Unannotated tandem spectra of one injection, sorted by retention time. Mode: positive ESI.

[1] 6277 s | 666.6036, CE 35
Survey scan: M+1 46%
Ion m/z | abundance %
182.120 | 17
220.951 | 16
450.512 | 33
517.718 | 91
518.086 | 21
520.717 | 27
560.325 | 37
560.760 | 32
561.846 | 18
561.941 | 16
562.957 | 100
614.271 | 54
614.749 | 36
625.612 | 17

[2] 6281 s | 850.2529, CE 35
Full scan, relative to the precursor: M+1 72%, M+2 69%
Ion m/z | abundance %
425.274 | 38
517.347 | 45
517.719 | 71
520.973 | 39
560.320 | 58
562.077 | 91
562.959 | 91
610.569 | 52
613.695 | 51
614.287 | 100
614.745 | 90
675.756 | 70
677.027 | 86
846.110 | 53

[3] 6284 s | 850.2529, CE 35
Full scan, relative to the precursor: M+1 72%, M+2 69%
Ion m/z | abundance %
449.946 | 41
479.850 | 40
481.136 | 73
482.429 | 45
516.972 | 91
517.721 | 94
518.840 | 53
562.955 | 91
563.835 | 51
613.698 | 54
614.743 | 100
615.795 | 47
671.966 | 38
675.748 | 55

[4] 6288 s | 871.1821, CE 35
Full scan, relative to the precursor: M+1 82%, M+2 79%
Ion m/z | abundance %
425.262 | 39
480.497 | 35
516.971 | 80
517.723 | 51
562.079 | 81
562.953 | 100
563.842 | 46
610.570 | 41
614.289 | 52
677.028 | 68
747.938 | 34
748.641 | 50
841.116 | 30
843.110 | 82

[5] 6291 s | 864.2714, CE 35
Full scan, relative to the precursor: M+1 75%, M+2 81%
Ion m/z | abundance %
425.284 | 31
516.975 | 36
517.722 | 77
519.215 | 100
560.327 | 49
562.077 | 59
562.520 | 29
562.960 | 46
614.747 | 56
615.794 | 30
671.966 | 35
675.753 | 45
677.026 | 53
843.101 | 81

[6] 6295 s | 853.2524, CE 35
Ion m/z | abundance %
425.279 | 36
481.137 | 57
516.975 | 71
517.722 | 57
519.214 | 96
560.323 | 59
562.952 | 52
563.841 | 58
613.692 | 40
614.287 | 73
671.970 | 46
677.047 | 41
747.089 | 62
843.102 | 100

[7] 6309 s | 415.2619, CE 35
Ion m/z | abundance %
117.875 | 18
150.956 | 16
161.173 | 19
173.975 | 17
206.857 | 18
255.032 | 26
255.121 | 87
261.125 | 100
271.095 | 22
283.094 | 31
283.115 | 32
318.215 | 48
327.121 | 36
330.214 | 58

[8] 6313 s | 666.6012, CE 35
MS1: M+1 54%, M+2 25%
Ion m/z | abundance %
425.296 | 33
481.137 | 49
516.976 | 78
517.723 | 100
518.840 | 41
519.595 | 39
559.449 | 36
560.323 | 43
561.633 | 31
562.089 | 28
562.956 | 77
563.839 | 54
612.648 | 52
614.743 | 86

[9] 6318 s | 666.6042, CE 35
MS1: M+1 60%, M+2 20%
Ion m/z | abundance %
385.147 | 25
425.285 | 37
480.174 | 33
481.134 | 66
514.361 | 28
516.975 | 88
517.721 | 100
562.958 | 96
563.839 | 34
564.299 | 26
613.693 | 28
614.301 | 25
614.361 | 20
614.742 | 41

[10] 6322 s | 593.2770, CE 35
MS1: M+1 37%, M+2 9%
Ion m/z | abundance %
347.695 | 21
480.174 | 25
483.074 | 41
483.726 | 28
483.799 | 21
516.978 | 91
517.721 | 100
518.283 | 18
518.589 | 20
519.215 | 68
520.340 | 38
526.701 | 20
562.955 | 85
563.833 | 35

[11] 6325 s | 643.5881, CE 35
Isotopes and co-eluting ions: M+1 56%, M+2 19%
Ion m/z | abundance %
351.672 | 13
425.260 | 30
516.974 | 34
519.216 | 50
519.465 | 13
520.343 | 27
520.719 | 25
562.080 | 15
562.430 | 14
562.952 | 48
563.836 | 33
610.568 | 30
614.255 | 100
615.794 | 26

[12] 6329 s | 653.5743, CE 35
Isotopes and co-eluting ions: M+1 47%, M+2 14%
Ion m/z | abundance %
479.859 | 39
483.721 | 27
516.975 | 53
518.471 | 28
523.005 | 17
560.325 | 44
561.203 | 21
562.071 | 49
562.957 | 32
563.836 | 38
610.575 | 19
613.704 | 28
614.282 | 100
614.742 | 40

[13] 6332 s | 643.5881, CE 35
Ion m/z | abundance %
178.952 | 32
480.495 | 24
480.809 | 23
516.240 | 28
516.976 | 100
518.087 | 27
518.465 | 59
519.215 | 69
520.727 | 42
560.320 | 86
562.956 | 93
610.630 | 23
612.648 | 41
614.297 | 31

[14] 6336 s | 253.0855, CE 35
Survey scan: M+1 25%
Ion m/z | abundance %
74.880 | 12
74.882 | 10
75.082 | 12
80.879 | 12
105.074 | 13
105.076 | 11
151.018 | 11
151.039 | 100
154.087 | 12
155.804 | 13
216.773 | 23
225.029 | 10
225.066 | 58
237.250 | 11

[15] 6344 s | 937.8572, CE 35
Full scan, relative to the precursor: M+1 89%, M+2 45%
Ion m/z | abundance %
516.975 | 81
517.721 | 100
518.464 | 49
519.215 | 69
562.958 | 68
563.838 | 48
564.725 | 38
610.569 | 61
614.743 | 48
675.755 | 49
677.024 | 66
747.103 | 55
843.110 | 75
921.427 | 43

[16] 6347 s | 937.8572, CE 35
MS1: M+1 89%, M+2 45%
Ion m/z | abundance %
402.083 | 29
425.293 | 52
479.858 | 34
517.720 | 56
560.327 | 74
562.075 | 67
562.954 | 100
563.834 | 60
673.222 | 53
674.487 | 36
675.761 | 45
677.027 | 63
747.094 | 46
748.641 | 49

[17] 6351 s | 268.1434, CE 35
Ion m/z | abundance %
212.082 | 100

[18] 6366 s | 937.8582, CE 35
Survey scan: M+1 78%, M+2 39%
Ion m/z | abundance %
425.292 | 66
500.312 | 37
517.348 | 40
517.718 | 72
519.210 | 88
520.977 | 46
561.197 | 100
563.834 | 74
614.740 | 61
615.540 | 34
673.222 | 83
677.030 | 68
747.094 | 66
841.124 | 58

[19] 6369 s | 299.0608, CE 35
Ion m/z | abundance %
83.931 | 40
83.933 | 40
83.936 | 51
92.997 | 59
96.927 | 61
116.927 | 48
147.190 | 76
223.069 | 100
238.268 | 44
271.312 | 46

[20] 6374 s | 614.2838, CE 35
Ion m/z | abundance %
322.166 | 12
358.966 | 12
422.799 | 12
516.732 | 12
516.980 | 19
517.352 | 16
517.720 | 56
517.969 | 11
518.094 | 13
519.965 | 19
520.218 | 12
520.331 | 23
562.954 | 54
614.286 | 100

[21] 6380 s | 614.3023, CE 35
Ion m/z | abundance %
238.991 | 21
246.051 | 26
386.177 | 22
425.276 | 45
517.480 | 26
517.719 | 100
519.959 | 31
520.075 | 20
561.199 | 71
561.642 | 34
563.839 | 67
589.170 | 27
612.586 | 32
612.652 | 70

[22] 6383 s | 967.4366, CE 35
Ion m/z | abundance %
425.268 | 36
482.101 | 32
517.721 | 45
519.215 | 40
520.341 | 34
560.326 | 39
561.201 | 47
562.958 | 71
612.650 | 36
614.270 | 100
747.098 | 55
921.423 | 30
962.247 | 70
964.840 | 56

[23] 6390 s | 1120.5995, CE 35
Ion m/z | abundance %
481.783 | 46
482.103 | 38
483.721 | 38
560.320 | 36
561.197 | 59
562.078 | 44
562.956 | 88
677.027 | 40
747.097 | 64
748.647 | 59
959.679 | 67
962.252 | 100
964.834 | 95
967.429 | 71

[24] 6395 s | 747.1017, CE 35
Ion m/z | abundance %
327.654 | 52
425.278 | 52
517.346 | 54
519.721 | 58
560.325 | 100
561.203 | 69
562.957 | 81
563.838 | 85
612.641 | 49
614.743 | 82
673.233 | 56
674.472 | 58
677.021 | 66
747.092 | 93

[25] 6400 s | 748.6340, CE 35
Ion m/z | abundance %
516.240 | 36
518.465 | 35
520.464 | 38
560.326 | 68
562.957 | 96
610.573 | 34
614.299 | 100
614.746 | 74
615.790 | 46
673.229 | 48
675.752 | 41
679.127 | 29
693.439 | 28
702.874 | 23

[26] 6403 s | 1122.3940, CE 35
Ion m/z | abundance %
425.285 | 39
520.344 | 49
520.465 | 41
520.718 | 58
561.199 | 52
562.957 | 99
563.835 | 67
614.743 | 73
747.098 | 64
837.213 | 35
846.053 | 42
962.246 | 66
964.838 | 100
1120.621 | 54

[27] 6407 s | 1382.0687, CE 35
Ion m/z | abundance %
425.276 | 40
519.216 | 44
520.719 | 33
560.325 | 47
561.202 | 32
614.279 | 100
614.740 | 40
677.022 | 45
747.088 | 48
843.105 | 64
959.697 | 33
1120.614 | 53
1124.129 | 41
1382.051 | 38

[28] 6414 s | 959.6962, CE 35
Ion m/z | abundance %
384.269 | 38
394.923 | 39
482.107 | 46
517.718 | 100
519.214 | 62
520.470 | 46
520.714 | 40
521.718 | 40
552.887 | 46
561.196 | 93
563.837 | 74
614.744 | 88
747.094 | 69
839.170 | 45

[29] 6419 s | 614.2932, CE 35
Ion m/z | abundance %
163.821 | 22
327.655 | 25
425.278 | 41
479.532 | 22
479.852 | 18
483.728 | 28
483.871 | 22
515.527 | 21
519.219 | 42
520.472 | 32
560.327 | 57
562.069 | 25
562.955 | 100
563.245 | 20

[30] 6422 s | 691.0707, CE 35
Ion m/z | abundance %
327.707 | 18
425.279 | 34
479.849 | 20
516.591 | 19
517.720 | 31
518.096 | 18
518.467 | 18
519.715 | 21
561.195 | 54
562.086 | 20
563.840 | 36
614.287 | 100
614.747 | 63
675.757 | 25

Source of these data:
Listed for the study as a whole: Petroselinum crispum, blank sample
Instrument: LTQ-FT (Thermo Fisher Scientific)
This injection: cultivar: Paramount; organism: Petroselinum crispum; treatment: cultivation shelf grown; tissue: root
Study: LC-MS analysis of parsley
